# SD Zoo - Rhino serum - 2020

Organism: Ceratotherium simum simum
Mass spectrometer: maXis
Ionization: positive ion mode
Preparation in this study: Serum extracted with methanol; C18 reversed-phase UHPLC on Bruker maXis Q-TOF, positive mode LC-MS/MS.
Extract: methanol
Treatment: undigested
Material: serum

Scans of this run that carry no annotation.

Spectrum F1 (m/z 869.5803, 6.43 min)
mass/charge | norm. int.
----- | -----
869.467 | 3
869.584 | 100

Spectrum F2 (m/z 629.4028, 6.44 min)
mass/charge | norm. int.
----- | -----
89.059 | 5
137.058 | 3
208.135 | 3
251.125 | 4
357.149 | 7
627.301 | 3
629.397 | 100

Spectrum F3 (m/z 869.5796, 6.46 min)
mass/charge | norm. int.
----- | -----
137.059 | 3
393.004 | 3
869.585 | 100

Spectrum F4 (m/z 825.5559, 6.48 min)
mass/charge | norm. int.
----- | -----
139.003 | 2
181.084 | 1
267.120 | 2
357.144 | 1
825.553 | 100

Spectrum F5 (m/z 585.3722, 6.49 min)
mass/charge | norm. int.
----- | -----
87.047 | 2
89.062 | 4
177.129 | 2
315.192 | 2
318.246 | 2
357.150 | 2
582.371 | 3
585.372 | 100

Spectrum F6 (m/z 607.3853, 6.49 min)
mass/charge | norm. int.
----- | -----
124.043 | 2
133.087 | 4
147.094 | 2
311.189 | 3
358.144 | 3
604.376 | 3
607.384 | 100

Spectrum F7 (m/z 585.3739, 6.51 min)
mass/charge | norm. int.
----- | -----
80.950 | 3
87.082 | 2
89.059 | 6
123.043 | 3
133.086 | 4
165.087 | 2
283.112 | 2
357.151 | 5
558.010 | 3
585.370 | 100

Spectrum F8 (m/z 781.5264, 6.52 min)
mass/charge | norm. int.
----- | -----
781.526 | 100

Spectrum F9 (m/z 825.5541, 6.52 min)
mass/charge | norm. int.
----- | -----
123.044 | 3
825.555 | 100

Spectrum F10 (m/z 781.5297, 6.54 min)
mass/charge | norm. int.
----- | -----
133.087 | 3
237.109 | 3
437.203 | 2
781.530 | 100

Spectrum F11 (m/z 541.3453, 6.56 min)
mass/charge | norm. int.
----- | -----
89.061 | 8
123.083 | 4
133.086 | 3
177.114 | 2
193.081 | 2
251.125 | 2
520.329 | 2
538.832 | 3
539.334 | 2
541.347 | 100

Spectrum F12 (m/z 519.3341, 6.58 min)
mass/charge | norm. int.
----- | -----
89.061 | 3
103.075 | 3
133.084 | 4
237.110 | 5
519.331 | 100

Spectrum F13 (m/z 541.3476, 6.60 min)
mass/charge | norm. int.
----- | -----
89.061 | 7
123.042 | 2
177.116 | 2
211.116 | 2
352.129 | 2
371.158 | 2
538.338 | 4
539.238 | 2
541.344 | 100

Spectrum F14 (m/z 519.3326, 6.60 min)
mass/charge | norm. int.
----- | -----
103.076 | 4
123.042 | 3
133.087 | 6
181.082 | 4
516.325 | 4
519.330 | 100

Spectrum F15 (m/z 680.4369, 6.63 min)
mass/charge | norm. int.
----- | -----
177.113 | 3
209.079 | 3
295.159 | 3
309.171 | 2
361.227 | 2
680.432 | 100

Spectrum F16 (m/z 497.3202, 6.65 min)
mass/charge | norm. int.
----- | -----
89.057 | 5
133.083 | 4
207.138 | 4
223.095 | 4
237.108 | 6
292.090 | 5
317.203 | 4
494.311 | 17
495.314 | 10
497.319 | 100

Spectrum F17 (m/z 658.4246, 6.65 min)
mass/charge | norm. int.
----- | -----
89.062 | 5
123.041 | 3
133.087 | 3
134.087 | 3
137.058 | 2
145.124 | 3
177.113 | 3
295.114 | 3
655.401 | 3
658.421 | 100

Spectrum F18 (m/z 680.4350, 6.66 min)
mass/charge | norm. int.
----- | -----
133.087 | 4
137.054 | 3
181.082 | 3
191.127 | 4
226.975 | 3
680.432 | 100

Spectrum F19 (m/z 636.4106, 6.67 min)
mass/charge | norm. int.
----- | -----
89.061 | 5
123.041 | 4
165.049 | 2
633.389 | 3
634.386 | 2
636.405 | 100

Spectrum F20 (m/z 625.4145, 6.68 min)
mass/charge | norm. int.
----- | -----
393.970 | 3
413.978 | 2
455.988 | 2
475.995 | 3
477.988 | 4
540.006 | 13
541.008 | 2
558.016 | 4
622.029 | 100
623.031 | 25

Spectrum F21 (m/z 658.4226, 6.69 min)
mass/charge | norm. int.
----- | -----
89.059 | 4
133.084 | 6
419.190 | 2
656.424 | 3
658.418 | 100

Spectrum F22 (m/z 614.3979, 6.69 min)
mass/charge | norm. int.
----- | -----
89.058 | 5
133.085 | 5
145.122 | 3
159.142 | 2
193.089 | 2
197.076 | 3
202.051 | 2
253.105 | 2
255.122 | 2
614.394 | 100

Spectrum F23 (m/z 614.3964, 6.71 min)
mass/charge | norm. int.
----- | -----
89.060 | 4
101.096 | 2
133.088 | 3
237.113 | 2
253.105 | 2
611.379 | 3
614.394 | 100

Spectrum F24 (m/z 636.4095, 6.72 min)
mass/charge | norm. int.
----- | -----
89.059 | 4
133.083 | 5
371.168 | 2
419.186 | 4
633.380 | 2
636.405 | 100

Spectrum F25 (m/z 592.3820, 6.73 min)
mass/charge | norm. int.
----- | -----
89.058 | 2
103.074 | 2
133.090 | 2
177.112 | 3
179.025 | 4
237.107 | 1
263.131 | 2
371.165 | 2
589.371 | 3
592.379 | 100

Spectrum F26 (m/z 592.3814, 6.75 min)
mass/charge | norm. int.
----- | -----
89.060 | 4
101.055 | 2
101.097 | 2
124.085 | 2
133.087 | 2
177.111 | 2
275.148 | 2
371.163 | 1
589.874 | 3
592.380 | 100

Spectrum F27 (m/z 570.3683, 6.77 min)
mass/charge | norm. int.
----- | -----
103.078 | 2
123.041 | 2
133.087 | 6
147.103 | 2
191.128 | 2
237.112 | 3
267.115 | 2
323.150 | 2
371.159 | 2
570.366 | 100

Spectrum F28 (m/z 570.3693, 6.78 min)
mass/charge | norm. int.
----- | -----
89.062 | 5
103.075 | 2
123.039 | 3
133.086 | 3
145.125 | 3
159.139 | 3
371.159 | 2
567.348 | 2
567.848 | 3
570.366 | 100

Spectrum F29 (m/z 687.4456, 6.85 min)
mass/charge | norm. int.
----- | -----
89.062 | 3
143.106 | 4
145.124 | 4
177.113 | 4
195.099 | 3
687.441 | 100

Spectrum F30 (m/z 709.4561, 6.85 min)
mass/charge | norm. int.
----- | -----
89.061 | 6
237.106 | 4
709.450 | 100

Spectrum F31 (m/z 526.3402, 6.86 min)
mass/charge | norm. int.
----- | -----
89.062 | 11
95.047 | 3
103.077 | 4
251.127 | 5
323.147 | 4
523.330 | 4
526.338 | 100

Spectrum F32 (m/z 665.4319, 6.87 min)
mass/charge | norm. int.
----- | -----
133.085 | 5
147.103 | 2
237.107 | 3
371.163 | 4
372.169 | 2
663.426 | 2
665.427 | 100

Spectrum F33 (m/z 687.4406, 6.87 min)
mass/charge | norm. int.
----- | -----
89.060 | 5
123.042 | 3
133.088 | 3
181.083 | 4
295.150 | 2
371.169 | 3
399.183 | 2
666.433 | 2
684.414 | 2
687.439 | 100

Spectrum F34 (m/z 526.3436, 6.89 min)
mass/charge | norm. int.
----- | -----
89.061 | 4
95.088 | 3
111.082 | 3
123.046 | 5
181.090 | 4
193.084 | 2
371.170 | 3
469.010 | 2
526.345 | 100

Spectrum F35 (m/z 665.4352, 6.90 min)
mass/charge | norm. int.
----- | -----
89.063 | 3
101.096 | 2
123.043 | 2
133.086 | 2
137.061 | 2
323.150 | 2
662.435 | 2
665.432 | 100

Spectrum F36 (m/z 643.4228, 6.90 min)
mass/charge | norm. int.
----- | -----
89.062 | 6
133.087 | 3
147.103 | 3
235.134 | 3
237.107 | 2
253.110 | 2
371.167 | 4
640.394 | 3
641.408 | 3
643.418 | 100

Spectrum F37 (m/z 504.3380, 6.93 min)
mass/charge | norm. int.
----- | -----
137.060 | 8
181.090 | 7
237.109 | 5
371.164 | 6
501.279 | 5
504.336 | 100

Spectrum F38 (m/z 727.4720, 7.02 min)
mass/charge | norm. int.
----- | -----
117.054 | 59
133.085 | 100
137.055 | 66
159.137 | 94
211.093 | 62
694.446 | 80
724.457 | 85

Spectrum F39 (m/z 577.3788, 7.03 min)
mass/charge | norm. int.
----- | -----
103.077 | 4
123.042 | 3
133.085 | 2
197.084 | 3
309.097 | 2
341.163 | 4
371.157 | 2
574.876 | 3
575.369 | 3
577.374 | 100

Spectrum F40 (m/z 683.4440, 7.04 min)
mass/charge | norm. int.
----- | -----
123.040 | 7
181.086 | 6
237.111 | 5
251.089 | 4
323.148 | 5
385.179 | 5
683.434 | 100

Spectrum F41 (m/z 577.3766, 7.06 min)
mass/charge | norm. int.
----- | -----
103.075 | 4
123.042 | 3
133.086 | 4
221.113 | 3
237.108 | 3
345.237 | 3
575.381 | 3
575.415 | 3
577.375 | 100

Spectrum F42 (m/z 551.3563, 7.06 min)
mass/charge | norm. int.
----- | -----
101.061 | 2
123.042 | 3
123.081 | 2
124.049 | 2
293.134 | 2
548.352 | 3
548.863 | 2
549.011 | 2
549.349 | 3
551.356 | 100

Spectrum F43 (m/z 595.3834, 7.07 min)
mass/charge | norm. int.
----- | -----
89.058 | 6
137.058 | 4
195.097 | 4
209.078 | 4
237.109 | 4
275.161 | 4
323.155 | 4
593.037 | 5
593.369 | 8
595.380 | 100

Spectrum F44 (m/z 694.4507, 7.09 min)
mass/charge | norm. int.
----- | -----
89.060 | 4
237.112 | 3
663.054 | 2
691.429 | 4
694.450 | 100

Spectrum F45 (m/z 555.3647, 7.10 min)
mass/charge | norm. int.
----- | -----
103.076 | 6
123.041 | 5
177.105 | 4
193.081 | 4
205.140 | 4
213.109 | 5
283.119 | 5
552.357 | 21
553.360 | 7
555.360 | 100

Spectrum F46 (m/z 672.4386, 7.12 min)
mass/charge | norm. int.
----- | -----
89.059 | 3
123.042 | 4
133.085 | 5
159.139 | 3
181.085 | 4
329.159 | 3
371.169 | 4
427.229 | 2
669.941 | 3
672.433 | 100

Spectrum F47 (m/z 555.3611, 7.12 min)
mass/charge | norm. int.
----- | -----
89.060 | 10
123.041 | 7
133.084 | 5
181.083 | 6
267.119 | 5
295.150 | 5
385.177 | 6
552.367 | 13
553.362 | 10
555.360 | 100

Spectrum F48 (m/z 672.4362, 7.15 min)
mass/charge | norm. int.
----- | -----
89.060 | 4
123.041 | 6
133.087 | 8
181.087 | 4
197.077 | 3
237.112 | 4
341.153 | 3
385.177 | 3
672.435 | 100

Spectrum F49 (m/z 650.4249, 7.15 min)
mass/charge | norm. int.
----- | -----
123.080 | 2
191.129 | 3
293.140 | 3
385.191 | 4
403.170 | 3
650.424 | 100

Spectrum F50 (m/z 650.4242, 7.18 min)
mass/charge | norm. int.
----- | -----
159.140 | 3
211.100 | 3
221.109 | 3
223.094 | 3
650.421 | 100

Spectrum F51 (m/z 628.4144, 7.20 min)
mass/charge | norm. int.
----- | -----
89.061 | 4
113.061 | 3
133.086 | 5
181.084 | 3
197.078 | 5
311.141 | 3
385.185 | 3
439.220 | 3
626.732 | 8
628.409 | 100

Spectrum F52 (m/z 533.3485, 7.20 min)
mass/charge | norm. int.
----- | -----
179.066 | 4
239.056 | 4
530.327 | 6
531.323 | 4
531.390 | 51
533.347 | 100

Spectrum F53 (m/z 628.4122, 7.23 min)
mass/charge | norm. int.
----- | -----
123.043 | 3
133.087 | 3
137.057 | 3
197.075 | 4
249.110 | 3
269.141 | 4
386.185 | 3
625.040 | 4
625.399 | 4
628.410 | 100

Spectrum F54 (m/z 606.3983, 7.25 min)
mass/charge | norm. int.
----- | -----
89.062 | 4
95.047 | 3
133.093 | 4
309.201 | 8
321.239 | 7
357.226 | 4
399.199 | 3
479.332 | 3
606.398 | 100

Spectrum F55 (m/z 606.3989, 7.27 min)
mass/charge | norm. int.
----- | -----
80.949 | 4
89.061 | 3
137.097 | 4
159.136 | 4
237.110 | 3
323.152 | 4
345.242 | 4
373.225 | 3
606.397 | 100

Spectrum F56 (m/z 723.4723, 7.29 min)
mass/charge | norm. int.
----- | -----
89.060 | 7
106.966 | 4
211.089 | 4
327.148 | 5
343.220 | 5
425.220 | 6
721.495 | 9
723.464 | 100

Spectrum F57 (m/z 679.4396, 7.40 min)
mass/charge | norm. int.
----- | -----
123.043 | 10
195.096 | 5
211.090 | 4
295.152 | 5
381.180 | 5
393.191 | 4
676.421 | 5
679.442 | 100

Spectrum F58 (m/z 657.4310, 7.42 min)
mass/charge | norm. int.
----- | -----
89.059 | 7
123.042 | 6
147.120 | 5
181.082 | 8
237.110 | 5
311.153 | 4
386.190 | 5
654.415 | 6
655.414 | 7
657.428 | 100

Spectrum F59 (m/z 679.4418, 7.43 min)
mass/charge | norm. int.
----- | -----
123.044 | 5
137.059 | 7
277.143 | 5
323.156 | 6
376.319 | 8
677.450 | 5
679.441 | 100

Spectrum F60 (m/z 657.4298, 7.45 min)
mass/charge | norm. int.
----- | -----
177.118 | 6
181.082 | 11
195.098 | 8
209.080 | 6
293.135 | 6
305.134 | 7
311.144 | 6
376.318 | 6
655.370 | 6
657.428 | 100

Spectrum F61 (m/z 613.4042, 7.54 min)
mass/charge | norm. int.
----- | -----
103.077 | 5
123.043 | 6
235.128 | 5
255.117 | 5
281.169 | 6
309.118 | 7
323.149 | 6
465.248 | 5
611.354 | 5
613.402 | 100

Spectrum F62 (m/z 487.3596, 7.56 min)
mass/charge | norm. int.
----- | -----
99.045 | 5
133.101 | 10
193.083 | 6
209.080 | 5
295.150 | 5
311.117 | 5
487.358 | 100

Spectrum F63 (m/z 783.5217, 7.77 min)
mass/charge | norm. int.
----- | -----
103.077 | 9
137.059 | 6
193.086 | 5
310.167 | 5
369.187 | 7
385.184 | 7
409.216 | 6
781.513 | 5
782.012 | 8
783.525 | 100

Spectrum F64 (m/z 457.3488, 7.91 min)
mass/charge | norm. int.
----- | -----
123.043 | 8
137.058 | 8
165.055 | 6
180.072 | 6
181.084 | 7
209.080 | 8
237.111 | 9
331.217 | 7
343.220 | 15
457.350 | 100

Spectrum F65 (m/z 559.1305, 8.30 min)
mass/charge | norm. int.
----- | -----
123.044 | 6
179.069 | 4
181.086 | 5
223.090 | 4
225.036 | 4
295.150 | 4
301.215 | 5
311.145 | 4
557.299 | 5
559.130 | 100

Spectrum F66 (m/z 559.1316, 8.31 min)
mass/charge | norm. int.
----- | -----
123.039 | 4
137.060 | 5
181.087 | 4
237.106 | 5
255.123 | 4
301.062 | 7
309.165 | 4
311.146 | 6
357.067 | 8
559.130 | 100

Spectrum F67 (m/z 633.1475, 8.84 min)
mass/charge | norm. int.
----- | -----
123.041 | 9
137.061 | 5
181.086 | 8
295.147 | 7
311.142 | 6
357.071 | 4
369.186 | 5
385.194 | 7
631.536 | 4
633.148 | 100

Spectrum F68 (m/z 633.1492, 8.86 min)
mass/charge | norm. int.
----- | -----
123.039 | 4
137.059 | 4
197.079 | 5
237.114 | 4
255.117 | 4
329.158 | 5
329.244 | 4
357.065 | 5
631.488 | 3
633.149 | 100

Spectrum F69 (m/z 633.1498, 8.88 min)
mass/charge | norm. int.
----- | -----
123.040 | 4
123.082 | 4
193.083 | 3
197.078 | 5
209.079 | 3
237.109 | 4
313.166 | 3
356.072 | 4
357.064 | 6
633.151 | 100

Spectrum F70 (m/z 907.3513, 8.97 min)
mass/charge | norm. int.
----- | -----
197.079 | 1
237.110 | 1
239.090 | 1
251.127 | 1
309.125 | 1
325.161 | 1
907.351 | 100

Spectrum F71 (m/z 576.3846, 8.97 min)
mass/charge | norm. int.
----- | -----
123.042 | 9
137.055 | 10
181.083 | 8
193.084 | 13
197.077 | 7
211.096 | 8
237.109 | 7
295.152 | 8
329.156 | 7
576.385 | 100

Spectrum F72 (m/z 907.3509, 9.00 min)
mass/charge | norm. int.
----- | -----
119.086 | 1
515.196 | 1
907.349 | 100

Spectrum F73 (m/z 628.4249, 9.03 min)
mass/charge | norm. int.
----- | -----
168.010 | 5
195.101 | 4
204.044 | 4
227.128 | 4
237.107 | 5
279.091 | 16
291.091 | 100
292.092 | 16
293.088 | 4
295.147 | 4

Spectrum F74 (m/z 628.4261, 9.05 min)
mass/charge | norm. int.
----- | -----
123.041 | 7
181.083 | 6
197.077 | 5
204.043 | 8
227.130 | 7
279.089 | 18
291.091 | 100
292.091 | 22
293.091 | 6
295.152 | 4

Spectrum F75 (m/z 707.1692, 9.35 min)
mass/charge | norm. int.
----- | -----
123.043 | 5
137.057 | 5
179.105 | 4
211.091 | 5
237.108 | 5
251.126 | 5
293.138 | 5
355.066 | 4
705.372 | 4
707.168 | 100

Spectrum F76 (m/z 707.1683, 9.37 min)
mass/charge | norm. int.
----- | -----
123.040 | 2
181.084 | 3
237.110 | 3
295.151 | 3
301.062 | 2
357.066 | 5
359.028 | 2
361.027 | 4
705.388 | 2
707.168 | 100

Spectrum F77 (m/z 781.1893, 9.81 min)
mass/charge | norm. int.
----- | -----
123.042 | 4
137.055 | 2
179.106 | 2
197.079 | 2
237.112 | 3
255.120 | 3
281.047 | 2
355.070 | 4
357.064 | 2
781.188 | 100

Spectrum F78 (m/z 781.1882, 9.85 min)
mass/charge | norm. int.
----- | -----
123.043 | 8
137.057 | 7
179.068 | 6
211.094 | 7
223.096 | 7
237.110 | 17
295.153 | 8
345.152 | 6
357.071 | 9
781.185 | 100

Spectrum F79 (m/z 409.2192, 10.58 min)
mass/charge | norm. int.
----- | -----
123.041 | 46
177.089 | 28
179.067 | 76
179.105 | 21
195.098 | 28
237.110 | 100
293.132 | 27
351.176 | 44
407.207 | 31
409.216 | 51

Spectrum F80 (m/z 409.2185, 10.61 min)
mass/charge | norm. int.
----- | -----
123.041 | 32
179.068 | 74
195.098 | 32
209.078 | 24
221.114 | 25
223.095 | 27
237.109 | 100
349.200 | 23
351.177 | 42
409.220 | 55

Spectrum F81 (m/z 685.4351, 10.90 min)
mass/charge | norm. int.
----- | -----
123.041 | 5
179.066 | 2
181.082 | 3
197.077 | 3
209.077 | 3
237.112 | 4
255.118 | 3
295.153 | 3
323.147 | 4
685.437 | 100

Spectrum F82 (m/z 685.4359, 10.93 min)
mass/charge | norm. int.
----- | -----
123.042 | 3
137.060 | 2
181.083 | 3
193.083 | 2
195.098 | 3
197.078 | 2
237.108 | 2
295.152 | 2
311.146 | 2
685.436 | 100

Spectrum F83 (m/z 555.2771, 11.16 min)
mass/charge | norm. int.
----- | -----
123.042 | 66
137.057 | 50
181.085 | 49
193.083 | 41
195.098 | 71
209.078 | 46
235.129 | 46
237.111 | 100
295.151 | 50
553.298 | 45

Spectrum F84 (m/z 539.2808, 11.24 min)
mass/charge | norm. int.
----- | -----
123.040 | 7
181.082 | 5
195.097 | 6
237.110 | 5
251.124 | 5
281.294 | 20
282.279 | 100
283.282 | 22
295.148 | 6
299.304 | 22

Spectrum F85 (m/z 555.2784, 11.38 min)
mass/charge | norm. int.
----- | -----
123.042 | 87
137.056 | 36
181.083 | 57
193.083 | 51
195.099 | 46
197.077 | 53
237.109 | 100
295.149 | 45
311.147 | 42
552.632 | 49

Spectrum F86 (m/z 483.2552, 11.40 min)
mass/charge | norm. int.
----- | -----
123.041 | 57
137.057 | 36
179.067 | 37
181.083 | 38
195.099 | 30
223.093 | 30
237.109 | 100
295.151 | 68
481.262 | 29
483.255 | 30

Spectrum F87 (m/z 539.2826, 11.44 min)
mass/charge | norm. int.
----- | -----
123.042 | 24
181.084 | 23
195.099 | 16
223.094 | 15
235.128 | 15
237.109 | 37
282.278 | 100
283.282 | 17
295.152 | 29
537.260 | 18

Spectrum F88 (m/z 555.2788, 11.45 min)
mass/charge | norm. int.
----- | -----
123.042 | 100
181.082 | 53
193.084 | 36
195.100 | 54
237.110 | 80
251.125 | 45
255.120 | 35
295.154 | 58
311.145 | 46
553.297 | 42

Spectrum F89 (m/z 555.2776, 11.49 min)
mass/charge | norm. int.
----- | -----
123.041 | 100
137.057 | 45
181.083 | 62
193.082 | 46
235.131 | 47
237.110 | 89
251.125 | 55
295.153 | 75
552.637 | 48
553.293 | 52

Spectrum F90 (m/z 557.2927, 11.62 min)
mass/charge | norm. int.
----- | -----
123.042 | 76
137.058 | 50
158.965 | 49
181.083 | 83
195.101 | 52
197.080 | 47
237.109 | 100
251.125 | 42
295.152 | 56
311.147 | 42

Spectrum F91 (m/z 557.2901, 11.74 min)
mass/charge | norm. int.
----- | -----
90.977 | 39
123.041 | 100
158.963 | 42
181.083 | 66
193.085 | 41
195.099 | 39
197.078 | 40
223.093 | 34
237.107 | 71
295.154 | 39

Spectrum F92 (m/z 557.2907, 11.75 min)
mass/charge | norm. int.
----- | -----
123.042 | 100
137.058 | 43
158.964 | 42
179.069 | 44
181.084 | 96
195.098 | 71
197.077 | 48
237.110 | 88
295.151 | 64
557.294 | 44

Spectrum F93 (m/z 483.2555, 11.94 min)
mass/charge | norm. int.
----- | -----
123.041 | 69
179.068 | 38
181.083 | 59
195.099 | 45
209.081 | 34
235.130 | 32
237.110 | 100
295.150 | 55
481.243 | 35
481.273 | 40

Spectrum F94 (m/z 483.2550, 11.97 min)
mass/charge | norm. int.
----- | -----
123.041 | 48
179.067 | 30
181.083 | 50
193.084 | 30
195.099 | 41
235.129 | 30
237.110 | 100
295.152 | 51
481.259 | 29
483.251 | 35
